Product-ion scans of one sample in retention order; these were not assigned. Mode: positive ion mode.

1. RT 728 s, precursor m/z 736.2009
438.2908 100
117.0975 97
447.2952 95
563.3782 89
175.1373 80
467.3108 80
505.3373 80
496.3293 78
389.2527 77
409.2731 74
525.3522 69
233.1777 59
621.4172 58
679.4587 56
186.1296 55
496.8379 51
438.7920 51
380.2503 50

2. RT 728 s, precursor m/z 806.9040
175.1376 100
117.0966 96
475.3085 67
533.3511 59
679.4566 58
409.2703 55
737.4990 53
562.3716 51
157.1268 50
621.4180 50
417.2695 49
563.3770 48
233.1782 47
99.0876 47
496.3352 46
795.5491 44
504.3286 43
447.2939 43

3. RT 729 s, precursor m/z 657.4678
467.3112 100
525.3485 85
409.2686 81
117.0967 78
389.2542 72
402.2575 70
518.3459 70
438.2909 68
570.3680 67
554.3769 67
547.3679 60
489.3253 60
496.3331 57
540.3610 56
447.2932 56
468.3075 55
133.0909 54
373.2405 53

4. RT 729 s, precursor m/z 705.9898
703.7227 100
703.9749 76
703.4761 67
702.9776 62
704.4729 58
704.2246 56
133.0906 43
175.1393 42
702.7404 39
117.0978 39
670.4442 31
702.4802 30
703.2198 29
226.9574 27
157.1277 26
467.3059 25
592.3820 24
670.9608 24

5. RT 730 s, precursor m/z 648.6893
648.6889 100
467.3088 8
554.3758 5
438.2904 5
548.3557 5
489.3235 5
519.3382 4
496.3375 4
402.2629 4
374.2318 4
424.2720 4
431.2802 4
117.0954 4
490.3240 4
547.3622 4
569.3760 3
645.4303 3
432.2737 3

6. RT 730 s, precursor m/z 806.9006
117.0965 100
563.3783 76
467.3106 69
679.4589 66
157.1274 65
795.5413 63
409.2682 62
475.3144 60
621.4146 60
446.2873 60
175.1389 59
496.3292 57
186.1283 51
438.2875 50
737.5042 50
447.2952 50
467.8131 47
233.1760 47

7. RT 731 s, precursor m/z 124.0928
124.0931 100
83.0671 43
122.1022 15
121.0922 7

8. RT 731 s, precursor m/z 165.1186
107.0668 100
124.0930 65
148.0898 15
125.0966 6
134.1008 5

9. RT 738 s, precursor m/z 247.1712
124.0930 100
148.0930 19
125.0966 13
107.0674 10
165.1164 5

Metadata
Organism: Mus musculus
MS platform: impact
Infection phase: post
Latitude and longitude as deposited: 32.84 N, 117.26 W
Time: day 64 post-infection
Treatment: Trypanosoma cruzi infection (CL+Luc)
Method: LC-MS C18 positive ESI, maXis Impact
Health: Chagas disease (infected)
Material: feces
Extract: 50% methanol
Tags: Chagas, fecal, Trypanosoma cruzi
Accession: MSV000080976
